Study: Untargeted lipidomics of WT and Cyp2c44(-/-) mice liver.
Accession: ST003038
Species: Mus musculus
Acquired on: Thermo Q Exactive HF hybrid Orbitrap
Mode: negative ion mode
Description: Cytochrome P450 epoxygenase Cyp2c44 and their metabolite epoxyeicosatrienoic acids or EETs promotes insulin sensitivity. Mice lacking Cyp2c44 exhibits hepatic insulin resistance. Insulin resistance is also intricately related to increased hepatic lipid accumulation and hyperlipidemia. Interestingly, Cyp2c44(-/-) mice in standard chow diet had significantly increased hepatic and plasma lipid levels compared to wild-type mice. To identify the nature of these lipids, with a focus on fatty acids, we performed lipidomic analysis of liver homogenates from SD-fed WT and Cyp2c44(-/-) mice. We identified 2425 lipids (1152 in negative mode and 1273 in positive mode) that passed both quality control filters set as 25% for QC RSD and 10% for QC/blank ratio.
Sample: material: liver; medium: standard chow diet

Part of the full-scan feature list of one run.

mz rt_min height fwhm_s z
385.1511 7.10 2.7e5 11 -
455.3756 7.10 2.4e5 16 -
449.3646 7.10 2.3e5 7 -
922.5319 7.10 2.2e5 6 -
325.2755 7.12 1.2e6 3 -
623.4143 7.12 6.6e5 8 -
533.2920 7.14 1.3e6 6 -
858.4786 7.14 4.1e5 4 -
873.5148 7.14 3.5e5 10 -
535.3603 7.15 2.6e5 4 -
619.4216 7.17 5.0e5 8 -
269.2124 7.17 1.3e5 29 -
407.1905 7.19 1.3e6 3 -
876.5633 7.19 1.1e6 3 -
562.4148 7.19 7.4e5 3 -
811.4980 7.19 4.2e5 6 -
981.5202 7.19 3.7e5 14 1
473.3775 7.19 3.5e5 6 -
655.3901 7.19 3.3e5 5 -
738.4733 7.19 2.7e5 8 -
647.5262 7.19 2.1e5 6 -
710.5663 7.19 1.6e5 9 -
445.2092 7.19 1.6e5 9 -
683.5101 7.19 1.6e5 6 -
554.4522 7.19 1.6e5 7 -
285.1714 7.19 1.5e5 6 -
385.1880 7.19 1.5e5 13 -
285.2076 7.19 1.3e5 30 -
297.1716 7.19 1.2e5 14 -
606.4415 7.21 1.2e6 5 -
507.4423 7.21 1.2e6 6 1
609.5101 7.21 1.1e6 9 -
451.3261 7.21 1.1e6 5 1
933.5356 7.21 9.8e5 5 1
851.4874 7.21 9.2e5 3 1
665.5728 7.21 9.1e5 5 -
370.2793 7.21 9.0e5 3 -
812.5097 7.21 8.8e5 9 1
607.4947 7.21 8.1e5 7 -
917.5409 7.21 7.8e5 10 -
231.0877 7.21 7.7e5 9 -
353.2707 7.21 7.0e5 7 -
651.5209 7.21 6.2e5 8 -
830.5203 7.21 6.2e5 10 1
635.5258 7.21 6.1e5 8 1
565.5203 7.21 5.7e5 8 1
649.5412 7.21 5.3e5 7 1
437.3279 7.21 4.7e5 5 -
822.5306 7.21 4.6e5 5 -
621.5102 7.21 4.1e5 8 1
797.5181 7.21 4.0e5 9 -
808.4774 7.21 3.9e5 5 -
580.5031 7.21 3.6e5 8 -
509.4575 7.21 3.4e5 17 -
397.2965 7.21 3.4e5 6 -
549.4899 7.21 3.2e5 7 -
633.5106 7.21 3.0e5 17 -
581.5147 7.21 2.8e5 13 -
737.5560 7.21 2.7e5 6 -
611.5228 7.21 2.7e5 14 -
695.5469 7.21 2.6e5 8 -
639.5201 7.21 2.5e5 7 -
519.4422 7.21 2.5e5 9 -
597.5101 7.21 2.3e5 34 -
691.5523 7.21 2.3e5 7 -
711.5779 7.21 2.3e5 8 -
271.0828 7.21 2.3e5 8 -
960.6204 7.21 2.2e5 5 -
213.0176 7.21 2.2e5 8 -
371.1722 7.21 2.2e5 6 -
767.6045 7.21 2.1e5 7 -
802.5273 7.21 2.0e5 7 -
582.4828 7.21 2.0e5 7 -
693.4952 7.21 2.0e5 16 -
247.0827 7.21 2.0e5 10 -
877.5106 7.21 1.9e5 6 -
764.4894 7.21 1.9e5 7 -
425.3287 7.21 1.9e5 7 -
779.6052 7.21 1.9e5 9 -
241.0723 7.21 1.8e5 10 -
638.5109 7.21 1.8e5 5 -
874.5133 7.21 1.8e5 9 -
563.4684 7.21 1.8e5 13 -
777.4931 7.21 1.8e5 5 -
637.4335 7.21 1.7e5 7 -
583.4951 7.21 1.7e5 10 -
229.0721 7.21 1.7e5 12 -
215.0565 7.21 1.7e5 9 -
441.3597 7.21 1.7e5 7 -
217.1083 7.21 1.7e5 39 -
417.2143 7.21 1.6e5 13 -
469.3907 7.21 1.6e5 13 -
709.4925 7.21 1.6e5 8 -
735.5792 7.21 1.6e5 9 -
639.5559 7.21 1.5e5 6 -
619.4945 7.21 1.5e5 5 -
711.5403 7.21 1.5e5 7 -
624.4936 7.21 1.3e5 6 -
325.1302 7.21 1.3e5 8 -
789.4730 7.23 6.8e5 5 1
